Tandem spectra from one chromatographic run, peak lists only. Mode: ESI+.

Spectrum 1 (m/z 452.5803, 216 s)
- LARGE (above 10% of base peak): 394.212	393.205	201.124	136.076

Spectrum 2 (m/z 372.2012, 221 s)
- LARGE (above 10% of base peak): 215.139	188.146	187.144	155.083	133.060
- SMALL (below 10%): 344.182	287.130	270.107	247.933	243.132	190.082	173.055	143.117	142.124	127.086	120.081	116.035	101.071	88.040	87.054	86.094	70.066

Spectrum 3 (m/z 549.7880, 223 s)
- LARGE (above 10% of base peak): 549.785	324.145	306.120	297.151	296.151	271.177	175.118	159.091	110.072
- SMALL (below 10%): 541.288	403.161	401.285	385.162	316.126	288.122	279.125	169.078	165.075	158.090	130.066	111.072	86.097

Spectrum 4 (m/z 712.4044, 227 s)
- LARGE (above 10% of base peak): 712.407	620.339	357.720	175.118
- SMALL (below 10%): 697.398	621.349	620.855	612.353	611.824	590.823	459.270	406.341	358.220	316.111	212.143	211.151	185.130	184.149	183.148	173.130	157.134

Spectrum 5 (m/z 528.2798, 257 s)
- LARGE (above 10% of base peak): 522.204	437.227	324.145	316.129	296.150	252.157	251.151	235.129	234.125	223.156	173.125	166.061	159.090	133.102	132.101	110.072	86.096
- SMALL (below 10%): 438.232	435.179	306.123	299.109	216.099

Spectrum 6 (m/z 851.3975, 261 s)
- LARGE (above 10% of base peak): 814.321	813.322	785.389	682.283	586.275	585.764	585.262	472.183	471.183	458.271	457.268	454.164	429.269	385.135	345.189	344.181	216.145	215.141	213.087	212.103	187.144	175.119

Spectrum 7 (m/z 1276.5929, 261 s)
- LARGE (above 10% of base peak): 1171.526	1170.528	1169.522	1049.459	1048.964	1048.461	1047.966	927.396	472.181	471.185	457.263	344.182	274.189	215.140	187.145
- SMALL (below 10%): 1105.970	926.393	429.269	346.186	345.181	343.142	269.120

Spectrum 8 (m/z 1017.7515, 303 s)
- LARGE (above 10% of base peak): 766.362	765.354	570.233	569.230	551.229	550.225	421.191	277.119	275.123	274.119	270.120	246.124
- SMALL (below 10%): 836.388	571.226	552.216	414.167	385.150	228.130	187.084	159.091	132.082	120.079

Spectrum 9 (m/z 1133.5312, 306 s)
- LARGE (above 10% of base peak): 1133.535	1010.966	1010.465	1009.972	1009.473	1008.975	708.313	697.331	679.327	550.272	537.253	536.253	449.220	421.227	302.151	274.157	249.122	221.130	155.082
- SMALL (below 10%): 785.361	508.261	120.080

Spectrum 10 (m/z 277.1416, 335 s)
- LARGE (above 10% of base peak): 219.058	202.050	201.046
- SMALL (below 10%): 220.065	183.030	173.055

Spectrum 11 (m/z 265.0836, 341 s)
- LARGE (above 10% of base peak): 168.089	167.085	165.070	152.061
- SMALL (below 10%): 166.076

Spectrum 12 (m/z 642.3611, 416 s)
- LARGE (above 10% of base peak): 606.336	559.320	558.318	540.312	340.292	339.289	220.038	188.092	140.071
- SMALL (below 10%): 588.324	560.323	541.308	341.299	294.066	206.101	189.095	170.079	152.071	122.067

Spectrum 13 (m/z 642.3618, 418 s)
- LARGE (above 10% of base peak): 559.326	558.320	540.302	340.294	339.288	294.071	220.037	188.092
- SMALL (below 10%): 606.340	570.322	541.314	341.296	283.017	276.062	250.048	221.042	206.103	170.082	152.072	140.073	122.062	82.946

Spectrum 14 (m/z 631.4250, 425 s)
- LARGE (above 10% of base peak): 354.204	353.199	336.192	335.190	317.178
- SMALL (below 10%): 595.405	371.210	355.207	337.194	318.184

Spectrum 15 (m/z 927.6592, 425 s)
- LARGE (above 10% of base peak): 631.423	614.418	613.410	596.403	595.407	354.203	353.199	336.192	335.190	317.179
- SMALL (below 10%): 632.435	597.404	557.090	372.216	371.207	353.142	341.206	339.185	337.194	319.215	318.183

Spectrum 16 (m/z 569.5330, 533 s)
- LARGE (above 10% of base peak): 569.532	317.252
- SMALL (below 10%): 553.516	552.520	551.523	535.338	533.318	313.293	295.279	239.238	237.110	232.098	184.889	117.035	113.080	99.063	97.099	90.980

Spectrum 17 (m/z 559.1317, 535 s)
- LARGE (above 10% of base peak): 559.132
- SMALL (below 10%): 357.070	356.073	355.071	339.244	303.052	302.062	301.061	299.061	287.007	286.010	285.009	283.186	268.994	227.036	225.066	224.063	223.061	207.036	167.071	133.087	73.047

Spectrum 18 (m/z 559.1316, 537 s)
- LARGE (above 10% of base peak): 559.130	223.064
- SMALL (below 10%): 557.389	357.067	355.070	339.252	302.075	301.057	299.052	287.013	283.051	281.171	281.053	279.116	262.143	261.219	226.045	225.044	176.070	166.121	82.945	80.950

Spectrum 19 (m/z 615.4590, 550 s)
- LARGE (above 10% of base peak): 615.463	613.449
- SMALL (below 10%): 599.467	346.786

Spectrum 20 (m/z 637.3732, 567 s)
- LARGE (above 10% of base peak): 637.368	635.148	634.153
- SMALL (below 10%): 635.488	635.431	223.016	205.006	184.889	166.088	104.993	80.947

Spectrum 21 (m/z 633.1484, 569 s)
- LARGE (above 10% of base peak): 633.150
- SMALL (below 10%): 631.420	431.090	375.092	373.093	372.100	361.022	360.027	358.075	357.067	356.072	355.069	301.061	299.060	287.007	285.010	283.052	268.999	227.039	225.061	224.067	223.064

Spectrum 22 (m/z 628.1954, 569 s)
- LARGE (above 10% of base peak): 429.088	372.104	371.101	359.028	357.069	356.071	355.069	341.019	300.064	299.062	286.010	285.010	281.053	267.002	225.042	223.063
- SMALL (below 10%): 360.030	297.086	282.050	224.063	167.056	73.047

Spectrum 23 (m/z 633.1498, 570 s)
- LARGE (above 10% of base peak): 633.150	357.067
- SMALL (below 10%): 361.026	359.026	358.071	356.072	355.069	343.018	301.061	300.063	299.062	287.007	286.011	285.015	283.051	268.999	226.059	225.060	224.064	223.064	149.045	73.047

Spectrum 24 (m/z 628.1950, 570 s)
- LARGE (above 10% of base peak): 371.101	359.029	357.066	356.070	355.070	300.065	299.062	285.010	281.050	266.999	225.044	224.064	223.064
- SMALL (below 10%): 429.089	373.091	358.068	341.017	287.009	286.012	282.052	207.033	73.047

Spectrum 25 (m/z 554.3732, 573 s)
- LARGE (above 10% of base peak): 554.372	551.632
- SMALL (below 10%): 552.648	551.350	344.253	299.065	285.016	161.130	143.071	133.085

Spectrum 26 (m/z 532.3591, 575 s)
- LARGE (above 10% of base peak): 532.357
- SMALL (below 10%): 529.412	497.348	242.848	184.890	82.941	80.948

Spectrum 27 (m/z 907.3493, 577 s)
- LARGE (above 10% of base peak): 907.349
- SMALL (below 10%): 887.369	768.300	739.389	668.226	515.199

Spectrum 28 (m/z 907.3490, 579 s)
- LARGE (above 10% of base peak): 907.351
- SMALL (below 10%): 647.498

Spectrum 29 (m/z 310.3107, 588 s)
- LARGE (above 10% of base peak): 310.314	275.274	268.297	259.866	107.086	102.090	100.077	97.100	88.076

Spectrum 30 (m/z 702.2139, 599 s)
- LARGE (above 10% of base peak): 430.092	429.089	371.100	360.030	359.029	357.068	356.070	355.070	341.019	300.062	299.063	297.084	285.010	281.052	225.045	224.064	223.064	167.055
- SMALL (below 10%): 445.121	372.100	266.999	149.045

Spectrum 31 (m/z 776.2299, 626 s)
- LARGE (above 10% of base peak): 445.122	429.089	372.101	371.102	359.028	357.070	356.070	355.071	341.019	300.064	299.062	285.009	281.050	223.065
- SMALL (below 10%): 431.090	430.088	415.038	373.097	361.026	360.032	297.084	224.062

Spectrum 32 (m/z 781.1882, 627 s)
- LARGE (above 10% of base peak): 781.189	357.068	355.069
- SMALL (below 10%): 431.090	429.090	373.097	372.105	371.100	360.030	359.029	358.067	356.070	343.010	301.059	299.062	287.008	286.011	285.011	281.051	225.059	224.066	223.062

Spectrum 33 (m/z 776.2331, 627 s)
- LARGE (above 10% of base peak): 429.089	372.100	371.101	360.028	359.028	357.066	356.069	355.071	341.021	300.061	299.063	285.011	281.050	223.064	167.056
- SMALL (below 10%): 430.091	373.091	361.027	297.083	225.045	224.063	73.047

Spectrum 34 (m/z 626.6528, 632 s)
- LARGE (above 10% of base peak): 625.036	624.034	623.035	541.012
- SMALL (below 10%): 622.031	542.011	540.008	478.983	477.989	458.003	455.986	414.980	394.971	393.967	355.073	353.955	332.955	331.950	269.940	222.880	190.902	124.088

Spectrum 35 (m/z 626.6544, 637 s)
- LARGE (above 10% of base peak): 624.034	623.032	541.006	478.996
- SMALL (below 10%): 625.038	622.054	559.022	558.024	542.008	540.004	477.992	457.986	455.982	394.970	393.976	375.964	356.075	355.069	289.943	223.061	190.899	164.922

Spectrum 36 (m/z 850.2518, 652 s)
- LARGE (above 10% of base peak): 445.120	430.086	429.088	373.091	372.099	371.103	360.031	359.030	357.066	356.071	355.070	341.017	300.062	299.062	285.009	281.050	223.063
- SMALL (below 10%): 415.039	361.032	297.083	224.065	149.046

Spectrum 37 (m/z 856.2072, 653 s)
- LARGE (above 10% of base peak): 856.207	431.089	430.088	374.098	373.098	372.103	361.029	360.027	359.030	358.071	357.067	356.071	355.070	301.060	300.063	299.065	281.051	223.063
- SMALL (below 10%): 432.084	429.090	371.098	359.066

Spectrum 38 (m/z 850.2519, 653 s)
- LARGE (above 10% of base peak): 445.119	429.090	372.102	371.101	359.028	357.068	356.072	355.070	299.061	285.009	281.052	223.065
- SMALL (below 10%): 431.088	430.090	373.091	360.029	341.018	300.061	297.084	266.999	225.043	167.055

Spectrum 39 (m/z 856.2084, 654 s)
- LARGE (above 10% of base peak): 856.206	431.090	374.101	373.103	372.103	371.100	362.030	361.026	360.031	359.066	359.027	358.067	357.065	356.071	355.070	301.058	300.062	299.061	285.013	225.044
- SMALL (below 10%): 430.083	224.060

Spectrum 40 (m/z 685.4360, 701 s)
- LARGE (above 10% of base peak): 685.436

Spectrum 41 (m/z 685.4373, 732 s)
- LARGE (above 10% of base peak): 685.436	226.950	216.922
- SMALL (below 10%): 683.635	683.361	480.944	281.141	237.112	217.077	189.048	184.888	158.963	156.988	133.981	123.039	120.986	90.978	80.949

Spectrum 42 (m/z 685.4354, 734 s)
- LARGE (above 10% of base peak): 685.437
- SMALL (below 10%): 683.638	683.436	337.169	226.950	205.044	181.087	173.020	132.988	123.040	90.976

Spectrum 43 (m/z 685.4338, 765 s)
- LARGE (above 10% of base peak): 685.437	226.949	158.966
- SMALL (below 10%): 683.354	216.920	199.000	175.034	156.987	135.006	132.987	123.042

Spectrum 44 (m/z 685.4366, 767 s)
- LARGE (above 10% of base peak): 685.436	226.950	158.965
- SMALL (below 10%): 683.629	683.364	347.176	327.144	216.925	205.089	197.077	181.083	175.033	156.948	148.986	145.024	64.979

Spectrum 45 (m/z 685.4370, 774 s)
- LARGE (above 10% of base peak): 685.435	226.952	162.998	158.965
- SMALL (below 10%): 550.994	287.089	259.133	216.925	176.066	175.032	156.988	135.002	123.042	90.978

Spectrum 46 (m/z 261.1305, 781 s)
- LARGE (above 10% of base peak): 261.130	161.098
- SMALL (below 10%): 206.117	164.109	147.079	90.978

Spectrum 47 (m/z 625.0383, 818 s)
- LARGE (above 10% of base peak): 623.032	622.029	540.006
- SMALL (below 10%): 558.018	477.990	475.994	455.988	393.970

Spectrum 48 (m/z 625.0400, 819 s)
- LARGE (above 10% of base peak): 623.032	622.029	540.006
- SMALL (below 10%): 558.018	477.990	475.993	455.988	393.971

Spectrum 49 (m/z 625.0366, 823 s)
- LARGE (above 10% of base peak): 623.031	622.029	540.007
- SMALL (below 10%): 558.017	477.990	475.995	455.987	393.971

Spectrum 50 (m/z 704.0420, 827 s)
- LARGE (above 10% of base peak): 645.010	644.009	602.024
- SMALL (below 10%): 622.026	582.005

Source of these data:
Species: Homo sapiens
Acquired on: maXis
Run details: clinical group: HIV-, Current MDD; material: blood plasma
Data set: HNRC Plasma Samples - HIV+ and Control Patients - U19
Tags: U19, HIV, Depression, Human, Plasma, HNRC
